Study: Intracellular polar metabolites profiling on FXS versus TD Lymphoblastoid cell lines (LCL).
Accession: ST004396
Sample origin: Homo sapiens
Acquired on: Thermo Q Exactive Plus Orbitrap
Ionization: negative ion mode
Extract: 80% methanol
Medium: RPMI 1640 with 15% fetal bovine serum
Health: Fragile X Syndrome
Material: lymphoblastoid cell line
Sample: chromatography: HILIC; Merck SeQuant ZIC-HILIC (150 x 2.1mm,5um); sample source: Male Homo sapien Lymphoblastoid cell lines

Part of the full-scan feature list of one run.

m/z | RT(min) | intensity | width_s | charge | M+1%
742.070 | 10.16 | 8.7e4 | 10 | - | -
230.068 | 10.16 | 5.7e4 | 13 | - | -
122.020 | 10.16 | 5.3e4 | 6 | - | -
309.507 | 10.16 | 5.3e4 | 6 | - | -
136.990 | 10.16 | 4.1e4 | 19 | - | -
122.019 | 10.18 | 6.8e4 | 12 | - | -
125.899 | 10.18 | 4.7e4 | 12 | - | -
303.084 | 10.21 | 2.2e5 | 10 | 1 | 14
216.915 | 10.21 | 5.5e4 | 35 | - | -
87.019 | 10.21 | 3.9e4 | 16 | - | -
181.086 | 10.21 | 3.8e4 | 13 | - | -
412.883 | 10.21 | 9.2e4 | 36 | - | -
314.906 | 10.23 | 2.3e5 | 38 | - | -
282.963 | 10.23 | 9.1e4 | 12 | - | -
401.061 | 10.23 | 6.2e4 | 7 | 1 | 10
412.870 | 10.24 | 7.4e4 | 39 | - | -
113.023 | 10.26 | 3.5e5 | 64 | - | -
80.964 | 10.26 | 2.5e5 | 10 | - | -
134.071 | 10.26 | 1.4e5 | 25 | - | -
161.082 | 10.26 | 1.2e5 | 22 | - | -
241.084 | 10.26 | 6.6e4 | 6 | - | -
88.003 | 10.26 | 6.5e4 | 71 | - | -
198.917 | 10.26 | 5.4e4 | 45 | - | -
141.066 | 10.26 | 4.5e4 | 9 | - | -
141.030 | 10.26 | 4.0e4 | 10 | - | -
294.111 | 10.26 | 3.7e4 | 4 | - | -
421.066 | 10.26 | 1.9e5 | 12 | 1 | 13
370.979 | 10.26 | 4.2e4 | 10 | - | -
138.066 | 10.28 | 1.6e5 | 20 | - | -
174.066 | 10.28 | 9.0e4 | 9 | - | -
169.051 | 10.28 | 8.4e4 | 7 | - | -
147.030 | 10.28 | 8.4e4 | 10 | - | -
193.072 | 10.28 | 7.6e4 | 9 | - | -
159.030 | 10.28 | 6.8e4 | 7 | - | -
155.036 | 10.28 | 6.0e4 | 6 | - | -
434.865 | 10.28 | 6.0e4 | 34 | - | -
176.082 | 10.28 | 5.9e4 | 9 | - | -
148.062 | 10.28 | 5.3e4 | 7 | - | -
217.073 | 10.28 | 4.9e4 | 9 | - | -
180.077 | 10.28 | 4.8e4 | 10 | - | -
170.046 | 10.28 | 4.7e4 | 7 | - | -
219.088 | 10.28 | 4.4e4 | 7 | - | -
146.060 | 10.28 | 4.3e4 | 34 | - | -
193.123 | 10.28 | 4.2e4 | 25 | - | -
215.093 | 10.28 | 4.1e4 | 6 | - | -
349.055 | 10.28 | 5.1e4 | 15 | 1 | 12
402.011 | 10.30 | 1.1e5 | 13 | 1 | 9
176.046 | 10.30 | 8.9e4 | 23 | - | -
188.046 | 10.30 | 5.1e4 | 17 | - | -
275.089 | 10.30 | 5.1e4 | 9 | - | -
125.899 | 10.30 | 4.0e4 | 7 | - | -
336.876 | 10.30 | 3.8e4 | 44 | - | -
115.039 | 10.33 | 3.2e5 | 81 | - | -
118.997 | 10.33 | 2.1e5 | 13 | - | -
75.007 | 10.35 | 2.8e5 | 60 | - | -
336.888 | 10.35 | 9.0e4 | 32 | - | -
238.910 | 10.35 | 7.6e4 | 32 | - | -
209.030 | 10.35 | 7.3e4 | 29 | - | -
99.080 | 10.35 | 5.6e4 | 109 | - | -
434.852 | 10.35 | 4.9e4 | 36 | 1 | 14
125.899 | 10.38 | 4.3e4 | 6 | - | -
314.894 | 10.38 | 4.2e4 | 45 | 1 | 11
216.928 | 10.40 | 3.1e5 | 45 | - | -
80.964 | 10.40 | 2.3e5 | 13 | - | -
289.068 | 10.43 | 3.0e5 | 10 | 1 | 11
271.058 | 10.43 | 8.3e4 | 10 | 1 | 11
115.014 | 10.43 | 6.5e4 | 10 | - | -
167.057 | 10.43 | 5.0e4 | 34 | - | -
137.096 | 10.43 | 5.0e4 | 70 | - | -
102.018 | 10.43 | 4.2e4 | 9 | - | -
94.003 | 10.45 | 1.3e5 | 22 | - | -
111.055 | 10.45 | 1.1e5 | 62 | - | -
134.864 | 10.45 | 7.0e4 | 57 | - | -
76.003 | 10.45 | 6.7e4 | 10 | - | -
104.024 | 10.45 | 5.9e4 | 10 | - | -
112.050 | 10.50 | 5.4e4 | 41 | - | -
152.926 | 10.50 | 4.4e4 | 42 | - | -
147.067 | 10.52 | 3.5e5 | 22 | - | -
90.008 | 10.52 | 3.5e5 | 10 | - | -
93.008 | 10.52 | 3.1e5 | 10 | - | -
149.046 | 10.52 | 2.9e5 | 10 | - | -
187.062 | 10.52 | 2.8e5 | 20 | - | -
177.077 | 10.52 | 2.6e5 | 10 | - | -
202.073 | 10.52 | 2.4e5 | 20 | - | -
144.056 | 10.52 | 2.3e5 | 9 | - | -
137.035 | 10.52 | 2.2e5 | 57 | - | -
146.035 | 10.52 | 2.1e5 | 10 | - | -
133.040 | 10.52 | 1.9e5 | 7 | - | -
190.073 | 10.52 | 1.8e5 | 9 | - | -
214.073 | 10.52 | 1.7e5 | 20 | - | -
158.046 | 10.52 | 1.7e5 | 10 | - | -
123.019 | 10.52 | 1.6e5 | 12 | - | -
213.089 | 10.52 | 1.6e5 | 10 | - | -
152.046 | 10.52 | 1.5e5 | 22 | - | -
184.062 | 10.52 | 1.5e5 | 23 | - | -
216.089 | 10.52 | 1.5e5 | 22 | - | -
150.030 | 10.52 | 1.4e5 | 23 | - | -
188.057 | 10.52 | 1.4e5 | 10 | - | -
135.030 | 10.52 | 1.4e5 | 10 | - | -
120.019 | 10.52 | 1.3e5 | 22 | - | -
228.089 | 10.52 | 1.3e5 | 7 | - | -
191.057 | 10.52 | 1.3e5 | 20 | - | -
174.078 | 10.52 | 1.3e5 | 10 | - | -
135.055 | 10.52 | 1.2e5 | 10 | - | -
160.062 | 10.52 | 1.2e5 | 12 | - | -
200.094 | 10.52 | 1.2e5 | 19 | - | -
178.061 | 10.52 | 1.1e5 | 12 | - | -
211.073 | 10.52 | 1.1e5 | 9 | - | -
204.088 | 10.52 | 1.1e5 | 7 | - | -
117.020 | 10.52 | 1.1e5 | 9 | - | -
147.030 | 10.52 | 1.1e5 | 10 | - | -
146.054 | 10.52 | 1.1e5 | 22 | - | -
196.062 | 10.52 | 1.1e5 | 12 | - | -
535.085 | 10.52 | 1.1e5 | 10 | 2 | 49
199.062 | 10.52 | 1.0e5 | 4 | - | -
176.057 | 10.52 | 1.0e5 | 10 | - | -
205.072 | 10.52 | 1.0e5 | 9 | - | -
191.093 | 10.52 | 9.5e4 | 10 | - | -
159.030 | 10.52 | 9.2e4 | 10 | - | -
229.084 | 10.52 | 9.2e4 | 3 | - | -
203.057 | 10.52 | 9.1e4 | 10 | - | -
137.046 | 10.52 | 8.9e4 | 19 | - | -
98.035 | 10.52 | 8.6e4 | 10 | - | -
158.071 | 10.52 | 8.4e4 | 6 | - | -
199.073 | 10.52 | 8.1e4 | 10 | - | -
177.041 | 10.52 | 8.1e4 | 17 | - | -
164.082 | 10.52 | 8.0e4 | 22 | - | -
158.035 | 10.52 | 8.0e4 | 10 | - | -
96.055 | 10.52 | 7.9e4 | 55 | - | -
151.061 | 10.52 | 7.8e4 | 10 | - | -
232.084 | 10.52 | 7.4e4 | 4 | - | -
165.040 | 10.52 | 7.4e4 | 25 | - | -
135.067 | 10.52 | 7.3e4 | 12 | - | -
218.068 | 10.52 | 7.3e4 | 10 | - | -
158.943 | 10.52 | 7.1e4 | 38 | - | -
338.067 | 10.52 | 7.0e4 | 9 | - | -
155.035 | 10.52 | 6.8e4 | 6 | - | -
185.046 | 10.52 | 6.6e4 | 9 | - | -
149.035 | 10.52 | 6.4e4 | 19 | - | -
176.941 | 10.52 | 6.1e4 | 36 | - | -
201.089 | 10.52 | 6.0e4 | 7 | - | -
97.003 | 10.52 | 5.9e4 | 12 | - | -
244.084 | 10.52 | 5.7e4 | 9 | - | -
223.074 | 10.52 | 5.6e4 | 8 | - | -
153.030 | 10.52 | 5.6e4 | 50 | - | -
94.040 | 10.52 | 5.5e4 | 9 | - | -
187.073 | 10.52 | 5.5e4 | 9 | - | -
154.061 | 10.52 | 5.2e4 | 15 | - | -
126.030 | 10.52 | 5.1e4 | 23 | - | -
218.104 | 10.52 | 5.1e4 | 6 | - | -
141.029 | 10.52 | 4.7e4 | 9 | - | -
141.066 | 10.52 | 4.6e4 | 22 | - | -
189.041 | 10.52 | 4.4e4 | 10 | - | -
231.100 | 10.52 | 4.2e4 | 3 | - | -
240.100 | 10.52 | 4.0e4 | 4 | - | -
215.093 | 10.52 | 3.9e4 | 9 | - | -
227.068 | 10.52 | 3.9e4 | 15 | - | -
258.100 | 10.52 | 3.8e4 | 4 | - | -
118.950 | 10.55 | 7.0e4 | 41 | - | -
207.992 | 10.55 | 6.2e4 | 9 | - | -
124.028 | 10.55 | 5.3e4 | 96 | - | -
194.905 | 10.55 | 4.8e4 | 31 | - | -
183.138 | 10.55 | 4.3e4 | 98 | - | -
115.039 | 10.57 | 2.6e5 | 7 | - | -
236.023 | 10.57 | 1.6e5 | 10 | - | -
122.028 | 10.57 | 6.2e4 | 19 | - | -
123.021 | 10.57 | 3.8e4 | 39 | - | -
132.867 | 10.60 | 1.4e5 | 63 | - | -
125.899 | 10.60 | 5.3e4 | 16 | - | -
146.060 | 10.60 | 4.1e4 | 26 | - | -
185.111 | 10.60 | 3.9e4 | 13 | - | -
205.035 | 10.60 | 3.7e4 | 12 | - | -
244.952 | 10.62 | 8.0e4 | 12 | - | -
90.932 | 10.62 | 4.5e4 | 7 | - | -
148.061 | 10.64 | 3.9e4 | 7 | - | -
334.958 | 10.65 | 1.0e5 | 9 | 1 | 8
138.066 | 10.67 | 8.8e4 | 7 | - | -
210.972 | 10.67 | 8.2e4 | 12 | - | -
186.964 | 10.67 | 6.8e4 | 10 | - | -
312.856 | 10.67 | 3.8e4 | 10 | - | -
131.035 | 10.69 | 3.6e5 | 13 | - | -
91.029 | 10.69 | 3.2e5 | 7 | - | -
80.964 | 10.69 | 2.3e5 | 34 | - | -
211.073 | 10.69 | 5.1e4 | 12 | - | -
288.950 | 10.69 | 4.9e4 | 10 | - | -
212.094 | 10.69 | 4.9e4 | 12 | - | -
176.057 | 10.69 | 4.6e4 | 9 | - | -
177.041 | 10.69 | 4.3e4 | 12 | - | -
148.964 | 10.69 | 4.1e4 | 9 | - | -
98.035 | 10.69 | 3.8e4 | 12 | - | -
158.035 | 10.69 | 3.8e4 | 6 | - | -
223.073 | 10.69 | 3.7e4 | 6 | - | -
588.076 | 10.72 | 1.6e5 | 10 | 1 | 21
256.003 | 10.72 | 1.3e5 | 16 | - | -
246.062 | 10.72 | 7.0e4 | 10 | - | -
633.129 | 10.74 | 6.7e4 | 10 | 1 | 25
138.066 | 10.77 | 7.3e4 | 6 | - | -
667.065 | 10.77 | 7.1e4 | 10 | 1 | 41
122.027 | 10.77 | 6.1e4 | 32 | - | -
306.067 | 10.77 | 5.0e4 | 4 | - | -
709.116 | 10.77 | 5.0e4 | 12 | - | -
243.018 | 10.77 | 4.9e4 | 5 | - | -
203.093 | 10.77 | 4.3e4 | 13 | - | -
162.030 | 10.77 | 4.2e4 | 6 | - | -
199.062 | 10.77 | 4.2e4 | 13 | - | -
199.073 | 10.77 | 4.1e4 | 10 | - | -
404.044 | 10.77 | 4.0e4 | 10 | - | -
133.065 | 10.77 | 3.8e4 | 39 | - | -
115.039 | 10.79 | 2.7e5 | 22 | - | -
264.943 | 10.79 | 1.8e5 | 10 | 1 | 2
122.019 | 10.79 | 8.6e4 | 12 | - | -
439.076 | 10.79 | 7.5e4 | 11 | - | -
261.073 | 10.79 | 5.5e4 | 13 | - | -
157.116 | 10.79 | 4.8e4 | 28 | - | -
122.031 | 10.79 | 4.8e4 | 6 | - | -
247.057 | 10.79 | 4.1e4 | 12 | - | -
176.926 | 10.79 | 3.7e4 | 9 | - | -
282.953 | 10.81 | 1.1e5 | 11 | - | -
275.018 | 10.81 | 5.7e4 | 13 | - | -
129.038 | 10.81 | 3.9e4 | 25 | - | -
372.985 | 10.82 | 4.0e4 | 9 | - | -
274.965 | 10.82 | 3.9e4 | 13 | 2 | 18
174.937 | 10.84 | 2.5e5 | 13 | - | -
254.904 | 10.84 | 6.7e4 | 12 | - | -
272.915 | 10.84 | 4.7e4 | 13 | - | -
125.899 | 10.84 | 4.5e4 | 9 | - | -
550.937 | 10.84 | 6.1e4 | 15 | 1 | 24
251.962 | 10.86 | 2.1e5 | 12 | 2 | 23
522.942 | 10.86 | 5.3e4 | 13 | 1 | 26
205.072 | 10.86 | 5.1e4 | 7 | - | -
79.956 | 10.86 | 3.9e4 | 9 | - | -
138.970 | 10.89 | 2.7e5 | 13 | - | -
91.029 | 10.89 | 2.6e5 | 9 | - | -
216.909 | 10.89 | 2.5e5 | 10 | - | -
111.007 | 10.89 | 2.5e5 | 9 | - | -
402.995 | 10.89 | 1.3e5 | 12 | 1 | 13
98.963 | 10.89 | 1.2e5 | 10 | - | -
97.958 | 10.89 | 1.1e5 | 10 | - | -
176.916 | 10.89 | 9.8e4 | 9 | - | -
196.931 | 10.89 | 9.2e4 | 9 | - | -
195.926 | 10.89 | 9.0e4 | 9 | - | -
122.019 | 10.89 | 7.7e4 | 17 | - | -
602.910 | 10.89 | 7.2e4 | 10 | - | -
191.057 | 10.89 | 4.9e4 | 10 | - | -
136.939 | 10.89 | 4.7e4 | 12 | - | -
93.000 | 10.89 | 4.3e4 | 26 | - | -
101.059 | 10.91 | 3.2e5 | 36 | - | -
118.941 | 10.91 | 1.2e5 | 13 | - | -
216.919 | 10.91 | 1.1e5 | 16 | - | -
138.066 | 10.91 | 9.0e4 | 15 | - | -
94.003 | 10.91 | 8.3e4 | 10 | - | -
196.885 | 10.91 | 6.9e4 | 12 | - | -
442.018 | 10.94 | 1.5e5 | 14 | 1 | 12
288.987 | 10.94 | 5.4e4 | 6 | - | -
135.019 | 10.96 | 4.7e4 | 7 | - | -
98.023 | 10.98 | 3.5e5 | 20 | - | -
191.008 | 11.01 | 6.8e4 | 15 | - | -
125.899 | 11.01 | 5.4e4 | 13 | - | -
216.981 | 11.01 | 4.2e4 | 15 | - | -
131.035 | 11.03 | 2.3e5 | 6 | - | -
122.019 | 11.06 | 6.7e4 | 10 | - | -
339.992 | 11.06 | 6.5e4 | 18 | - | -
360.971 | 11.08 | 5.9e4 | 14 | - | -
372.971 | 11.08 | 5.3e4 | 17 | - | -
157.115 | 11.08 | 4.1e4 | 7 | - | -
136.050 | 11.11 | 3.6e5 | 20 | - | -
121.040 | 11.11 | 3.5e5 | 16 | - | -
91.029 | 11.11 | 3.3e5 | 16 | - | -
87.044 | 11.11 | 2.5e5 | 23 | - | -
158.046 | 11.11 | 1.2e5 | 6 | - | -
133.040 | 11.11 | 9.8e4 | 9 | - | -
214.073 | 11.11 | 8.2e4 | 7 | - | -
210.078 | 11.11 | 8.0e4 | 19 | - | -
146.054 | 11.11 | 8.0e4 | 7 | - | -
160.062 | 11.11 | 7.7e4 | 7 | - | -
293.997 | 11.11 | 7.4e4 | 15 | - | -
230.999 | 11.11 | 6.2e4 | 10 | - | -
212.094 | 11.11 | 5.9e4 | 31 | - | -
156.056 | 11.11 | 5.4e4 | 6 | - | -
203.093 | 11.11 | 5.1e4 | 7 | - | -
183.067 | 11.11 | 5.1e4 | 7 | - | -
185.046 | 11.11 | 4.0e4 | 7 | - | -
213.078 | 11.11 | 3.9e4 | 15 | - | -
213.015 | 11.11 | 3.7e4 | 32 | - | -
294.994 | 11.13 | 2.6e5 | 16 | 1 | 5
115.039 | 11.15 | 2.8e5 | 13 | - | -
87.007 | 11.15 | 2.5e5 | 12 | - | -
122.028 | 11.15 | 7.6e4 | 48 | - | -
143.034 | 11.15 | 6.1e4 | 50 | - | -
274.473 | 11.15 | 5.6e4 | 12 | - | -
168.990 | 11.15 | 3.9e4 | 20 | - | -
175.024 | 11.15 | 3.8e4 | 10 | - | -
148.061 | 11.15 | 3.8e4 | 25 | - | -
107.933 | 11.15 | 3.7e4 | 9 | - | -
213.149 | 11.15 | 3.7e4 | 53 | - | -
251.470 | 11.16 | 1.4e5 | 13 | - | -
217.016 | 11.18 | 5.2e4 | 17 | - | -
604.071 | 11.18 | 2.0e5 | 11 | 1 | 19
73.028 | 11.20 | 3.6e5 | 29 | - | -
71.012 | 11.20 | 1.5e5 | 54 | - | -
482.980 | 11.20 | 6.5e4 | 17 | 1 | 35
205.035 | 11.20 | 3.8e4 | 12 | - | -
521.958 | 11.21 | 3.9e4 | 17 | 1 | 20
96.959 | 11.23 | 3.7e5 | 25 | - | -
131.035 | 11.23 | 2.2e5 | 7 | - | -
191.010 | 11.23 | 1.0e5 | 18 | - | -
503.947 | 11.23 | 7.4e4 | 12 | - | -
122.019 | 11.23 | 7.1e4 | 10 | - | -
254.913 | 11.23 | 4.2e4 | 25 | - | -
174.078 | 11.23 | 4.0e4 | 12 | - | -
126.018 | 11.23 | 3.8e4 | 22 | - | -
74.992 | 11.25 | 2.2e5 | 23 | - | -
75.993 | 11.25 | 4.6e4 | 36 | - | -
108.044 | 11.25 | 4.1e4 | 34 | - | -
191.028 | 11.28 | 8.3e4 | 13 | - | -
126.904 | 11.28 | 3.8e4 | 6 | - | -
369.000 | 11.31 | 6.7e4 | 16 | 1 | 9
131.035 | 11.33 | 3.0e5 | 6 | - | -
91.029 | 11.33 | 2.7e5 | 10 | - | -
136.051 | 11.33 | 2.4e5 | 6 | - | -
115.039 | 11.33 | 2.3e5 | 7 | - | -
119.024 | 11.33 | 9.1e4 | 15 | - | -
138.066 | 11.33 | 8.7e4 | 6 | - | -
134.071 | 11.33 | 7.0e4 | 6 | - | -
160.062 | 11.33 | 6.5e4 | 4 | - | -
210.078 | 11.33 | 6.5e4 | 7 | - | -
188.057 | 11.33 | 6.5e4 | 12 | - | -
200.094 | 11.33 | 5.8e4 | 13 | - | -
178.061 | 11.33 | 5.4e4 | 6 | - | -
135.030 | 11.33 | 5.4e4 | 12 | - | -
158.046 | 11.33 | 5.2e4 | 6 | - | -
116.024 | 11.33 | 5.0e4 | 6 | - | -
120.019 | 11.33 | 4.6e4 | 13 | - | -
137.046 | 11.33 | 4.5e4 | 6 | - | -
205.072 | 11.33 | 4.5e4 | 10 | - | -
162.077 | 11.33 | 4.0e4 | 6 | - | -
96.055 | 11.33 | 3.9e4 | 23 | - | -
110.043 | 11.33 | 3.9e4 | 12 | - | -
193.072 | 11.33 | 3.8e4 | 10 | - | -
146.054 | 11.33 | 3.8e4 | 6 | - | -
174.066 | 11.33 | 3.8e4 | 6 | - | -
304.079 | 11.35 | 8.0e4 | 10 | 1 | 18
122.028 | 11.37 | 5.8e4 | 29 | - | -
314.906 | 11.37 | 4.7e4 | 48 | - | -
75.007 | 11.40 | 2.2e5 | 10 | - | -
163.075 | 11.42 | 3.9e4 | 51 | - | -
116.927 | 11.45 | 3.2e5 | 18 | - | -
154.965 | 11.45 | 1.2e5 | 12 | - | -
105.935 | 11.45 | 9.2e4 | 152 | - | -
122.019 | 11.45 | 6.8e4 | 12 | - | -
157.115 | 11.45 | 4.4e4 | 16 | - | -
124.006 | 11.45 | 3.7e4 | 16 | - | -
91.029 | 11.47 | 3.4e5 | 7 | - | -
131.035 | 11.47 | 3.0e5 | 6 | - | -
136.051 | 11.47 | 3.0e5 | 10 | - | -
93.008 | 11.47 | 1.5e5 | 7 | - | -
138.066 | 11.47 | 8.6e4 | 19 | - | -
213.089 | 11.47 | 7.1e4 | 7 | - | -
138.030 | 11.47 | 6.5e4 | 12 | - | -
191.057 | 11.47 | 6.4e4 | 6 | - | -
238.910 | 11.47 | 6.1e4 | 54 | - | -
140.045 | 11.47 | 5.7e4 | 6 | - | -
135.030 | 11.47 | 5.4e4 | 7 | - | -
243.100 | 11.47 | 5.3e4 | 3 | - | -
196.062 | 11.47 | 4.8e4 | 6 | - | -
161.082 | 11.47 | 4.7e4 | 20 | - | -
146.054 | 11.47 | 4.3e4 | 10 | - | -
154.061 | 11.47 | 4.3e4 | 10 | - | -
177.041 | 11.47 | 4.2e4 | 6 | - | -
159.030 | 11.47 | 3.9e4 | 6 | - | -
132.019 | 11.47 | 3.7e4 | 7 | - | -
164.082 | 11.47 | 3.7e4 | 13 | - | -
174.067 | 11.50 | 4.9e4 | 10 | - | -
125.899 | 11.52 | 4.2e4 | 15 | - | -
216.928 | 11.54 | 1.5e5 | 93 | - | -
422.088 | 11.54 | 8.7e4 | 9 | 1 | 15
151.039 | 11.54 | 4.8e4 | 99 | - | -
122.019 | 11.57 | 6.3e4 | 9 | - | -
126.055 | 11.57 | 3.7e4 | 28 | - | -
91.039 | 11.59 | 2.3e5 | 145 | - | -
80.964 | 11.59 | 2.1e5 | 6 | - | -
122.028 | 11.59 | 6.5e4 | 9 | - | -
131.081 | 11.62 | 8.1e4 | 19 | - | -
136.961 | 11.62 | 7.0e4 | 129 | - | -
178.061 | 11.62 | 4.0e4 | 6 | - | -
115.039 | 11.64 | 2.9e5 | 26 | - | -
75.007 | 11.64 | 2.3e5 | 10 | - | -
156.894 | 11.64 | 6.9e4 | 45 | - | -
152.926 | 11.64 | 4.0e4 | 53 | - | -
236.870 | 11.67 | 1.1e5 | 55 | - | -
122.019 | 11.67 | 5.7e4 | 23 | - | -
91.029 | 11.69 | 3.2e5 | 6 | - | -
129.055 | 11.69 | 2.1e5 | 45 | - | -
133.040 | 11.69 | 9.2e4 | 6 | - | -
160.892 | 11.69 | 8.9e4 | 38 | - | -
122.035 | 11.71 | 3.7e5 | 7 | - | -
83.024 | 11.71 | 3.6e5 | 10 | - | -
118.040 | 11.71 | 3.3e5 | 6 | - | -
121.051 | 11.71 | 3.2e5 | 6 | - | -
157.051 | 11.71 | 3.1e5 | 6 | - | -
